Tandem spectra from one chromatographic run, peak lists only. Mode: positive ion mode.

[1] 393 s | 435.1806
S (over 50%) | 217.0490	231.0657	435.1757
M (15 to 50%) | 149.0616	205.1263
W (up to 15%) | 119.0497	121.0637	147.0810	149.0489	175.1135	203.1144	219.1337	379.1122	379.1369

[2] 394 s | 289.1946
S (over 50%) | 156.1360
M (15 to 50%) | 57.0732	72.0475	100.0766
W (up to 15%) | 41.0417	119.0844

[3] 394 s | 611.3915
S (over 50%) | 316.2228	611.3903
M (15 to 50%) | 281.0463	302.3079	316.2833	318.2293	356.0805	512.3325
W (up to 15%) | 86.0977	159.0877	258.1568	266.9960	268.0005	286.1591	317.2373	334.2261	355.0665	399.2633	470.3253	498.3244	593.3976

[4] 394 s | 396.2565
S (over 50%) | 396.2516
M (15 to 50%) | 187.0583	205.0777
W (up to 15%) | 187.0697	190.0488	297.1130

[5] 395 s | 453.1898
S (over 50%) | 203.1037	379.1196	453.1852
M (15 to 50%) | 163.0380
W (up to 15%) | 91.0558	137.0589	149.0603	161.0571	173.1002	177.0491	201.0903	203.0700	215.1115	217.0914	233.0793	233.1289	235.0891	243.0670	263.0906	349.1212	367.1259	374.1878	435.1729	435.1890

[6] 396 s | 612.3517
S (over 50%) | 317.2328	571.3032
M (15 to 50%) | 145.0665	181.0892	193.0851	316.2224	318.2443	525.2847
W (up to 15%) | 73.0481	107.0515	109.1030	133.0596	159.0979	163.0785	175.0796	223.1298	263.2392	280.2658	281.0514	315.1606	320.2701	355.0635	403.2121	525.3145

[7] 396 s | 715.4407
S (over 50%) | 715.4399
M (15 to 50%) | 277.1131	550.3598	583.4991	602.3181
W (up to 15%) | 145.0599	227.1755	261.1607	355.1460	437.2917	503.2829

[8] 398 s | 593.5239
S (over 50%) | 280.2607	296.2580
M (15 to 50%) | 261.2203	263.2377	278.2456	279.2287
W (up to 15%) | 95.0854	109.1015	121.1064	123.1186	128.1077	133.1003	135.1160	161.1345	163.1506	173.1338	175.1404	175.1572	197.1265	209.0800	243.2130	245.1900	245.2209	245.2318	262.2238	298.2697	576.3289

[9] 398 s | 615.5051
S (over 50%) | 318.2381
M (15 to 50%) | 320.2539	555.3216
W (up to 15%) | 316.2267	319.2370	319.2531	320.2742

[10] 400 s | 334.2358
S (over 50%) | 334.2315
W (up to 15%) | 69.0689	79.0562	81.0719	91.0543	187.0962	275.1851

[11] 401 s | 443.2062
S (over 50%) | 103.0527	131.0482
M (15 to 50%) | 147.0438	147.1202	161.0594	163.0798	231.0936	291.1616	315.2333
W (up to 15%) | 95.0826	105.0696	115.0531	123.0790	135.0802	179.0708

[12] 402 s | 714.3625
S (over 50%) | 163.0757	580.3498	714.3709
M (15 to 50%) | 107.0508	145.0661	269.1149	295.1385	679.3243
W (up to 15%) | 131.0487	133.0722	135.0844	147.0759	177.0879	189.0894	205.1265	213.0928	223.1340	251.1061	265.1228	307.1361	319.1247	325.1327	395.1833	504.9888	697.3148

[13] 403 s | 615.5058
S (over 50%) | 318.2395
M (15 to 50%) | 318.2996	320.2570
W (up to 15%) | 86.0974	185.1339	227.1773	233.1678	287.1812	319.2430	345.2042

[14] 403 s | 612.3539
S (over 50%) | 163.0739	223.1339	280.2696	319.2412	343.1538	357.0693	553.2742	612.3621
M (15 to 50%) | 107.0498	117.0915	121.0669	133.0646	135.0776	145.0660	147.0809	181.0798	193.0788	261.2272	269.2088	280.2544	296.2541	297.2444	316.2254	317.2334	318.2418	320.2600	577.3356
W (up to 15%) | 81.0690	83.0840	105.0708	159.0808	181.0929	251.2042	327.0656	345.1723	355.0776

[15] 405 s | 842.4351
S (over 50%) | 585.2448
M (15 to 50%) | 185.0650	483.1772	687.3058	705.3189	807.3683
W (up to 15%) | 323.1283	325.1066	339.1096	385.1641	585.2218

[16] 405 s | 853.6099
S (over 50%) | 296.2592	558.3652
M (15 to 50%) | 853.6166
W (up to 15%) | 332.2070	445.2762	513.3510	530.3447	558.2331	558.2681	560.3809

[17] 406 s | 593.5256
S (over 50%) | 296.2580
M (15 to 50%) | 279.2323
W (up to 15%) | 261.2241	278.2522	280.2650

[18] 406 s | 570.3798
S (over 50%) | 161.0943	203.1055	221.1162	277.1790
M (15 to 50%) | 238.1428	294.2043
W (up to 15%) | 163.0769	175.1159	235.1687	259.1574	275.1215	275.1812

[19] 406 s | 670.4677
S (over 50%) | 280.2654
M (15 to 50%) | 245.2283	263.2320
W (up to 15%) | 86.0977	95.0846	109.1030	111.0825	121.1027	163.1441	263.2481	280.2874	298.2742	377.2581	617.4500

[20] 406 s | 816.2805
S (over 50%) | 309.0746	816.2720
M (15 to 50%) | 399.1216
W (up to 15%) | 91.0552	163.0716	291.0614	291.0774	303.0581	321.0806	427.1127	563.1779	681.2060

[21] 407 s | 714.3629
S (over 50%) | 107.0479	159.0773	163.0717	239.0996	245.1003	325.1456	679.3112
M (15 to 50%) | 121.0631	133.0681	147.0811	171.0845	177.0880	207.1055	235.1077	237.1511	280.2663	291.1398	293.1592	318.2421
W (up to 15%) | 105.0691	117.0929	145.0667	173.0976	269.1117

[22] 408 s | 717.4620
S (over 50%) | 320.2560	717.4580
M (15 to 50%) | 296.2664
W (up to 15%) | 214.1416	279.2454	700.4520

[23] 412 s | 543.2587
S (over 50%) | 151.0343	161.0598	179.0675	215.0698	279.1245	307.1002	316.2217	317.1407
M (15 to 50%) | 57.0703	105.0685	133.0613	147.0419	172.0506	177.0528	179.0788	264.0797	320.2484	339.1250	525.3365
W (up to 15%) | 67.0601	119.0521	261.0951	294.2159

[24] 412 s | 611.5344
S (over 50%) | 280.2637	316.2249
M (15 to 50%) | 263.2387	318.2400
W (up to 15%) | 81.0709	95.0886	121.0991	163.1479	179.1791	198.1899	245.2279	246.2314	264.2352	279.2287	281.2658	296.2567	297.2536	320.2542	593.3987

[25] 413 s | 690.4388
S (over 50%) | 318.2414	395.1826
W (up to 15%) | 296.2570	317.2357	319.2453	320.2536	393.2555	393.2755	455.0811	601.4243	655.4390

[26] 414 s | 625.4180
S (over 50%) | 296.2606	318.2367	625.4177
M (15 to 50%) | 279.2342	330.1741	467.3034
W (up to 15%) | 81.0725	95.0894	161.1334	195.1363	261.2226	272.1766	281.2605	300.1688	316.2273	512.3154	597.4130

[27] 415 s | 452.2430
S (over 50%) | 80.0515	318.2400	334.2073
M (15 to 50%) | 367.2940	417.1569	417.1739
W (up to 15%) | 95.0936	133.0654	173.0847

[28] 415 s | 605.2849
S (over 50%) | 83.0488	227.0862	245.0992	343.1735	552.3860
M (15 to 50%) | 145.0452	217.0866	296.2543	327.1421	489.1919	569.3903
W (up to 15%) | 95.0833	99.0814	101.0581	209.0718	209.0882	246.1076

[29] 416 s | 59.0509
S (over 50%) | 43.0199
M (15 to 50%) | 42.0140
W (up to 15%) | 41.0402	44.0320	53.0038	59.0486

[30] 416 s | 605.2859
S (over 50%) | 83.0496	227.0900	245.0971
M (15 to 50%) | 99.0831	101.0591	209.0803	309.1351	343.1713	489.2121
W (up to 15%) | 55.0555	97.0308	107.0462	133.0701	246.1085	318.2445

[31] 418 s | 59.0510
S (over 50%) | 43.0206
M (15 to 50%) | 42.0123
W (up to 15%) | 44.0286	59.0482

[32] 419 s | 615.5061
S (over 50%) | 318.2411
M (15 to 50%) | 320.2541
W (up to 15%) | 319.2410

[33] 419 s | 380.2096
S (over 50%) | 334.2009
M (15 to 50%) | 332.1865
W (up to 15%) | 102.1262	206.0843	222.0718	316.1943	320.2495

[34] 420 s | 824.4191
S (over 50%) | 285.1152	483.1841	585.2478
M (15 to 50%) | 253.0807	253.0924	321.1159	687.3059	687.3301	824.4230
W (up to 15%) | 137.0594	161.0618	185.0590	279.2427	280.2585	280.2751	291.0952	296.2556	425.1976	451.1747	501.1902	806.5310

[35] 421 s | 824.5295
S (over 50%) | 253.0861	280.2635	285.1102	585.2485
M (15 to 50%) | 137.0606	291.0979	323.1304	425.1865	425.2057	483.1788	483.1938	705.3398
W (up to 15%) | 161.0573	199.0692	296.2630	320.2548	324.1312	345.1097	426.2001	603.2521	687.2842	687.3163	687.3398

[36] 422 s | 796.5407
S (over 50%) | 796.5411
W (up to 15%) | 89.0606	221.1352	233.1831	277.2143	279.1590	296.2508	321.2444	779.5075

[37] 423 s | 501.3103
S (over 50%) | 501.3112
M (15 to 50%) | 420.3028
W (up to 15%) | 161.1327	175.1497	223.1741	310.2439	339.1141	395.1664	465.1448	484.3584

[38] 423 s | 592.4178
S (over 50%) | 279.2324	296.2586	297.2619
M (15 to 50%) | 280.2343
W (up to 15%) | 81.0706	95.0823	109.1011	121.1012	123.1192	127.1126	135.1182	149.0258	167.1085	167.1374	169.1189	173.1312	205.0846	243.2090	261.2112	261.2298	262.2300	268.1684	278.2516	279.1671	575.3251

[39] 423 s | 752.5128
S (over 50%) | 752.5134
W (up to 15%) | 69.0356	89.0597	133.0857	155.0710	177.1102	221.1458	233.1897	277.2183	330.2733	337.0989	367.1547	453.1708	481.3481	729.2965	730.2905	735.4794	735.5137

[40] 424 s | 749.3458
S (over 50%) | 69.0345	155.0686	749.3417
M (15 to 50%) | 241.1065	327.1476	431.1819	499.2104	517.2217	603.2455	603.2785
W (up to 15%) | 87.0440	105.0564	137.0632	156.0705	173.0811	242.1057	259.1209	277.1357	345.1496	345.1685	409.1272	413.1707	695.3806	717.2495

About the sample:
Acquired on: TripleTOF 5600
Study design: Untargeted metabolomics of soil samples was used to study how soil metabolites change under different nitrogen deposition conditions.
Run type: pooled QC
Method: positive mode, TripleTOF 5600
Study: Nitrogen deposition soil samples
